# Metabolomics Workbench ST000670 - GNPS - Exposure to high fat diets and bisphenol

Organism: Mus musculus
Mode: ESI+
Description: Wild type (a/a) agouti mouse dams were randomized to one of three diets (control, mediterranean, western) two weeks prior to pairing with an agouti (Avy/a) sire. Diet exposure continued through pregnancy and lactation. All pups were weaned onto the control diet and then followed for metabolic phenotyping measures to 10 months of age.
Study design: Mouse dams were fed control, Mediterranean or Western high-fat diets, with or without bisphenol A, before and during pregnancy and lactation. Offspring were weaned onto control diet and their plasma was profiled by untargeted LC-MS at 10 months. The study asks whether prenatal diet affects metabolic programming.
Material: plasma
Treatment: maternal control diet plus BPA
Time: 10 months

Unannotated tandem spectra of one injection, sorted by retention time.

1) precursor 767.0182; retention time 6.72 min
msms <- data.frame(productMz = c(125.0001, 184.0725, 496.3365, 577.5172, 625.5179, 626.5220, 760.5832),
  relInt = c(5, 83, 4, 4, 91, 100, 42))

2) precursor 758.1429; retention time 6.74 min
msms <- data.frame(productMz = c(184.0726, 266.2841, 361.2728, 364.2599, 583.5045, 724.5273),
  relInt = c(100, 4, 38, 19, 13, 85))

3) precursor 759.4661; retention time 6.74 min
msms <- data.frame(productMz = c(184.0729, 185.0759, 724.5273),
  relInt = c(100, 6, 4))

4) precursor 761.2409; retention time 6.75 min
msms <- data.frame(productMz = c(86.0974, 124.9994, 184.0726, 184.8639, 184.9592, 185.0745, 759.1511, 759.5749),
  relInt = c(4, 9, 100, 3, 6, 21, 13, 3))

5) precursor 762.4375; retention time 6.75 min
msms <- data.frame(productMz = c(124.9995, 184.0730, 185.0758, 186.0776, 760.1495),
  relInt = c(5, 100, 39, 17, 8))

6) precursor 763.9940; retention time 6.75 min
msms <- data.frame(productMz = c(124.9996, 184.0731, 185.0761, 186.0774),
  relInt = c(3, 100, 38, 24))

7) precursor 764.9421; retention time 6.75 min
msms <- data.frame(productMz = c(124.9994, 184.0726, 185.0758, 186.0772, 187.0797, 579.5332),
  relInt = c(3, 100, 48, 45, 9, 4))

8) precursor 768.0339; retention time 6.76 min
msms <- data.frame(productMz = c(184.0725, 185.0761, 186.0768, 626.5231, 627.5321, 758.5671, 760.5833, 763.5936, 764.5973, 765.5962, 766.1210),
  relInt = c(96, 5, 5, 14, 28, 4, 8, 13, 100, 6, 4))

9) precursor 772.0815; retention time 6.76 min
msms <- data.frame(productMz = c(184.0726, 599.5022, 626.5142, 627.5289, 723.4938, 724.4927, 760.5833, 761.5875, 764.5976, 768.5894),
  relInt = c(78, 4, 5, 11, 4, 3, 34, 27, 4, 100))

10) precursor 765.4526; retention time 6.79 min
msms <- data.frame(productMz = c(184.0719, 185.0758, 186.0767, 187.0798, 188.0819, 579.5370, 580.5379, 624.5073, 625.5193),
  relInt = c(100, 55, 66, 22, 7, 5, 47, 11, 10))

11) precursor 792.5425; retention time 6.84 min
msms <- data.frame(productMz = c(184.0724, 651.5338, 783.5705, 783.6361, 790.0507),
  relInt = c(73, 100, 81, 59, 3))

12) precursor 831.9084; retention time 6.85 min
msms <- data.frame(productMz = c(124.9995, 184.0729, 506.3612, 524.3699, 526.3299, 649.5135, 773.5089, 810.6005, 811.6056, 812.6058),
  relInt = c(5, 85, 3, 6, 3, 6, 7, 100, 20, 4))
